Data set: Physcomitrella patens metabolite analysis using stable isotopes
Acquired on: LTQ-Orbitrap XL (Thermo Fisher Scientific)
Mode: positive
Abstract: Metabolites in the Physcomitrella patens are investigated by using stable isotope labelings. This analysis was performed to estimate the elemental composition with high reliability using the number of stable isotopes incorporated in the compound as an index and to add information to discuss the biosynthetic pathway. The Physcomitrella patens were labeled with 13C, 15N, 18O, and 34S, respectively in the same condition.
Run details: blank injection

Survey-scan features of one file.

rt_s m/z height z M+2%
291 182.985 8.1e5 - -
293 132.004 5.4e5 - -
293 163.046 3.5e5 1 -
293 161.050 3.1e5 1 -
295 182.985 7.9e5 - -
295 104.009 1.7e5 - -
297 171.034 4.3e5 - -
301 199.988 4.0e5 - -
301 179.061 6.7e4 - -
303 143.040 1.6e6 1 88
303 182.985 8.9e5 - -
303 141.959 3.8e5 - -
303 110.020 2.9e5 - -
303 104.009 1.8e5 - -
303 113.964 1.3e5 - -
303 176.032 1.2e5 - -
304 158.003 6.2e5 - -
304 130.008 6.1e5 - -
304 102.013 4.8e5 - -
304 171.993 2.9e5 1 -
304 247.943 2.1e5 - -
306 154.991 1.1e5 - -
312 143.040 1.6e6 - -
312 158.961 1.0e6 - -
312 102.013 4.7e5 - -
312 110.020 2.8e5 - -
314 199.988 6.2e5 - -
319 132.004 7.6e5 - -
319 171.034 4.7e5 1 -
319 176.032 1.0e5 1 -
321 130.008 6.9e5 - -
321 201.008 1.8e5 - -
323 130.966 1.8e5 - -
324 130.008 7.2e5 - -
326 360.150 2.1e5 1 -
326 367.082 1.9e5 1 -
326 396.035 1.1e5 1 -
326 219.538 9.8e4 2 -
326 387.088 6.8e4 1 -
328 161.050 2.5e5 - -
330 110.020 3.0e5 - -
330 113.964 1.4e5 - -
331 158.003 9.2e5 - -
331 173.030 8.0e5 - -
331 132.004 7.9e5 - -
331 130.966 2.0e5 - -
333 176.032 9.8e4 - -
337 143.040 1.1e6 - -
337 158.003 9.8e5 - -
337 156.966 1.0e5 - -
338 158.961 1.8e6 - -
338 102.013 3.6e5 - -
342 130.008 6.7e5 - -
342 171.993 3.4e5 - -
342 163.046 1.8e5 - -
342 172.977 1.6e5 - -
344 158.961 2.0e6 - -
344 145.035 8.3e5 - -
344 176.032 1.0e5 - -
345 113.964 1.5e5 - -
347 182.985 9.3e5 - -
347 171.993 3.8e5 - -
347 110.020 3.4e5 - -
349 141.959 4.2e5 - -
349 155.993 7.2e4 - -
351 158.003 1.1e6 - -
351 145.035 7.4e5 - -
351 201.008 2.6e5 - -
351 156.966 1.5e5 - -
351 248.931 7.1e4 - -
352 143.040 1.0e6 - -
352 132.004 7.0e5 - -
354 176.032 1.0e5 - -
356 145.035 6.6e5 - -
358 149.956 9.5e4 - -
361 158.961 2.7e6 - -
361 176.972 1.8e5 - -
361 236.939 7.9e4 - -
363 186.956 7.7e5 - -
363 201.008 3.0e5 - -
363 172.977 2.1e5 - -
363 156.966 1.5e5 - -
365 145.035 5.5e5 - -
368 130.008 5.8e5 - -
368 113.964 1.5e5 - -
370 143.040 8.3e5 - -
370 132.004 6.6e5 - -
370 186.993 3.1e5 - -
372 201.008 3.3e5 - -
374 173.030 7.0e5 - -
374 110.020 3.2e5 - -
374 199.029 2.8e5 - -
375 158.003 1.2e6 - -
377 171.993 3.7e5 - -
379 158.961 3.1e6 1 -
379 217.998 2.0e5 - -
379 176.013 9.5e4 - -
379 242.035 8.6e4 1 -
381 199.988 1.6e6 1 -
381 158.003 1.2e6 - -
381 141.959 4.4e5 - -
381 176.972 2.5e5 - -
381 304.892 1.7e5 - -
381 204.967 1.1e5 - -
382 158.961 3.4e6 1 -
382 186.956 1.2e6 1 -
382 132.004 6.3e5 - -
382 201.008 3.6e5 1 -
382 227.983 3.2e5 - -
382 102.013 2.3e5 - -
382 130.966 2.2e5 - -
382 156.966 2.0e5 - -
382 113.964 1.7e5 - -
382 276.897 1.0e5 - -
382 197.993 1.0e5 - -
382 176.032 9.5e4 - -
384 172.977 9.6e5 - -
384 232.980 5.6e5 1 -
386 128.951 4.1e5 - -
386 122.096 1.2e5 - -
388 164.030 3.3e5 1 -
388 215.006 7.4e4 - -
388 144.982 6.7e4 - -
390 190.988 6.8e5 1 -
390 141.959 4.8e5 - -
390 110.020 3.5e5 - -
390 190.029 3.4e5 1 -
390 105.016 1.7e5 - -
390 186.009 1.0e5 - -
392 158.003 1.3e6 - -
392 321.894 1.0e5 1 -
393 200.024 1.1e5 - -
393 216.967 9.4e4 - -
395 190.988 7.1e5 1 -
395 232.014 2.0e5 1 -
395 158.998 1.1e5 - -
395 290.912 9.1e4 - -
397 172.977 7.8e6 1 -
397 182.985 1.0e6 1 -
397 164.030 5.7e5 - -
397 141.959 5.1e5 - -
397 128.951 4.9e5 - -
397 170.982 4.9e5 1 15
397 303.884 3.7e5 1 -
397 110.020 3.4e5 - -
397 173.980 3.2e5 1 -
397 105.016 1.7e5 - -
397 173.978 1.5e5 - -
397 142.966 1.3e5 - -
397 170.469 1.3e5 - -
397 265.930 6.6e4 - -
399 214.004 1.9e6 1 1
399 149.956 2.6e5 - -
399 113.964 1.8e5 - -
399 169.977 1.6e5 - -
399 149.003 1.3e5 - -
399 212.008 1.2e5 - -
399 154.990 1.1e5 - -
399 126.972 8.8e4 - -
401 186.956 6.8e5 - -
401 259.050 1.1e5 1 -
401 155.993 8.9e4 - -
406 132.004 4.6e5 - -
408 134.039 2.1e5 - -
408 144.024 1.3e5 - -
410 102.013 1.8e5 - -
412 110.020 2.7e5 - -
412 167.013 1.3e5 - -
414 134.039 2.3e5 1 38
418 176.032 1.2e5 - -
424 143.040 7.7e5 - -
424 158.961 2.5e5 - -
428 143.040 8.6e5 - -
430 172.977 1.3e6 - -
430 130.008 4.5e5 - -
430 214.004 3.2e5 1 -
430 171.034 2.2e5 - -
430 176.032 1.6e5 1 -
432 161.050 1.5e5 - -
432 163.046 1.2e5 - -
433 143.040 9.3e5 1 55
437 158.961 9.5e5 - -
437 141.959 4.3e5 - -
439 132.004 4.8e5 - -
439 102.013 2.9e5 - -
439 186.956 2.8e5 - -
439 110.020 2.6e5 - -
439 113.964 1.4e5 - -
441 141.959 3.6e5 - -
443 171.993 2.2e5 - -
445 182.985 7.4e5 - -
446 173.030 4.3e5 - -
448 143.040 8.3e5 - -
448 141.959 4.0e5 - -
448 130.966 1.5e5 - -
450 132.004 4.9e5 - -
452 158.961 2.2e6 - -
452 186.956 9.2e5 - -
456 158.003 1.0e6 - -
458 130.008 4.4e5 - -
458 171.993 2.8e5 1 2
458 130.966 1.6e5 - -
458 217.998 1.5e5 - -
458 156.966 1.4e5 - -
459 143.040 5.1e5 - -
461 158.003 1.2e6 - -
461 132.004 5.1e5 - -
461 276.897 7.0e4 - -
463 182.985 8.7e5 - -
463 176.972 2.0e5 - -
464 172.977 1.0e6 - -
464 143.040 4.6e5 - -
464 173.030 4.4e5 - -
464 156.966 1.7e5 - -
464 149.956 1.4e5 - -
464 197.993 9.0e4 - -
464 159.965 8.6e4 - -
469 130.008 3.3e5 - -
469 149.956 1.5e5 - -
471 158.961 3.1e6 - -
471 199.988 1.5e6 1 2
471 186.993 3.0e5 1 -
471 156.966 2.1e5 1 -
471 236.939 1.1e5 - -
471 259.050 1.1e5 - -
471 170.469 7.0e4 - -
473 132.004 5.0e5 - -
473 141.959 4.3e5 - -
473 113.964 1.5e5 - -
474 158.961 2.9e6 - -
476 201.008 4.3e5 - -
480 303.884 2.2e5 1 -
480 304.892 2.0e5 - -
481 186.956 1.9e6 1 -
481 158.003 1.3e6 - -
481 182.985 8.3e5 - -
481 227.983 5.2e5 1 -
481 141.959 4.4e5 - -
481 156.966 1.7e5 - -
481 113.964 1.5e5 - -
483 201.008 4.3e5 - -
488 158.003 1.2e6 - -
490 186.956 1.5e6 - -
490 201.008 3.9e5 - -
492 158.961 2.6e6 - -
492 173.030 4.1e5 - -
492 186.993 2.8e5 - -
493 110.020 2.5e5 - -
498 132.004 4.1e5 - -
500 158.003 1.3e6 - -
500 141.959 4.0e5 - -
500 187.960 7.9e4 - -
502 132.004 3.9e5 - -
504 158.961 2.3e6 - -
504 204.967 1.4e5 - -
507 186.956 1.8e6 - -
507 141.959 3.9e5 - -
509 172.977 2.9e5 - -
511 217.003 1.9e5 - -
511 200.972 1.9e5 - -
512 172.018 7.1e4 - -
514 186.993 7.8e5 1 -
514 228.019 1.6e5 1 -
514 246.996 7.8e4 - -
516 113.964 1.3e5 - -
518 141.959 3.6e5 - -
521 279.004 4.5e5 - -
521 250.991 2.3e5 1 3
521 237.977 8.0e4 - -
523 232.980 3.4e6 1 3
523 250.051 3.9e5 1 5
523 204.027 3.9e5 - -
523 178.028 3.2e5 1 2
523 176.032 3.0e5 - -
523 233.980 2.1e5 1 3
523 230.985 2.0e5 - -
523 191.954 1.7e5 - -
523 268.061 1.4e5 - -
523 204.985 1.4e5 - -
523 227.035 9.6e4 - -
523 196.038 9.1e4 - -
525 158.003 1.2e6 - -
525 182.985 7.4e5 - -
525 110.020 3.1e5 - -
525 194.042 1.0e5 - -
527 132.004 3.4e5 - -
530 141.959 3.6e5 - -
530 110.020 2.8e5 - -
530 171.150 1.3e5 - -
532 113.964 1.3e5 - -
532 156.966 1.0e5 - -
537 156.966 1.1e5 - -
539 130.008 2.3e5 - -
541 182.985 6.7e5 - -
543 158.961 2.0e6 - -
543 158.003 1.3e6 1 1
543 141.959 3.6e5 - -
543 199.029 2.7e5 - -
543 242.035 1.3e5 1 -
543 176.013 9.3e4 - -
546 201.008 4.9e5 - -
546 132.004 3.7e5 - -
546 110.020 2.4e5 - -
548 156.966 1.2e5 1 -
557 132.004 3.6e5 - -
557 113.964 1.2e5 - -
561 182.985 6.6e5 - -
563 143.040 1.1e5 - -
565 141.959 3.4e5 - -
565 187.960 7.4e4 1 -
566 201.008 4.6e5 - -
566 173.030 3.2e5 - -
568 158.961 1.8e6 - -
572 158.003 1.2e6 - -
572 184.961 1.2e5 - -
572 186.993 9.5e4 - -
581 156.966 8.7e4 - -
587 132.004 3.4e5 - -
589 158.003 1.1e6 - -
595 132.004 2.7e5 - -
595 156.966 8.2e4 - -
598 132.004 2.7e5 - -
602 182.985 5.9e5 - -
602 141.959 3.5e5 - -
609 204.967 1.5e5 - -
613 158.961 1.4e6 - -
621 113.964 8.5e4 - -
623 186.956 1.6e6 - -
623 158.003 9.6e5 - -
623 184.961 1.0e5 - -
623 156.966 7.4e4 - -
628 141.959 3.3e5 - -
636 141.959 3.4e5 - -
636 132.004 2.0e5 - -
646 186.956 1.4e6 - -
652 182.985 4.8e5 - -
652 132.004 1.8e5 - -
659 158.003 8.6e5 - -
659 173.030 1.4e5 - -
669 141.959 3.0e5 - -
679 132.004 1.4e5 - -
685 141.959 2.9e5 - -
689 158.003 6.7e5 - -
689 110.020 1.3e5 - -
691 201.008 2.0e5 - -
691 113.964 7.7e4 - -
693 182.985 4.8e5 - -
693 141.959 3.2e5 - -
695 186.956 1.1e6 - -
695 132.004 1.4e5 - -
703 141.959 2.9e5 - -
706 158.961 5.7e5 - -
714 200.996 1.5e5 - -
714 159.969 7.1e4 - -
714 217.998 7.0e4 - -
720 191.954 1.1e5 - -
728 110.020 1.5e5 - -
730 182.985 4.7e5 - -
730 141.959 2.8e5 - -
730 191.954 1.2e5 1 -
732 158.003 5.6e5 - -
745 141.959 2.7e5 - -
745 110.020 1.3e5 - -
756 201.008 1.5e5 1 -
761 158.003 4.8e5 - -
763 191.954 1.1e5 - -
763 132.004 9.0e4 - -
765 158.003 4.7e5 - -
765 141.959 2.6e5 - -
765 204.027 1.8e5 - -
765 110.020 1.4e5 - -
767 182.985 4.5e5 - -
774 113.964 7.1e4 - -
778 141.959 2.1e5 - -
778 191.954 1.3e5 - -
780 232.980 2.2e6 1 3
780 158.961 4.3e5 - -
780 279.004 2.1e5 - -
780 230.985 1.3e5 - -
780 111.020 1.1e5 - -
782 233.980 1.3e5 1 -
785 158.003 4.6e5 - -
785 110.020 1.8e5 - -
785 191.954 1.2e5 - -
798 158.003 3.8e5 - -
810 186.956 6.2e5 - -
810 182.985 4.3e5 - -
810 110.020 1.5e5 - -
810 227.035 7.1e4 1 -
812 268.061 8.0e4 1 -
812 197.081 7.4e4 - -
814 250.051 2.1e5 1 5
834 171.149 1.2e5 - -
834 102.091 7.9e4 - -
853 158.003 4.3e5 - -
853 182.985 4.1e5 - -
853 141.959 2.2e5 - -
866 191.954 8.1e4 - -
869 173.030 7.0e4 1 -
871 158.003 4.4e5 - -
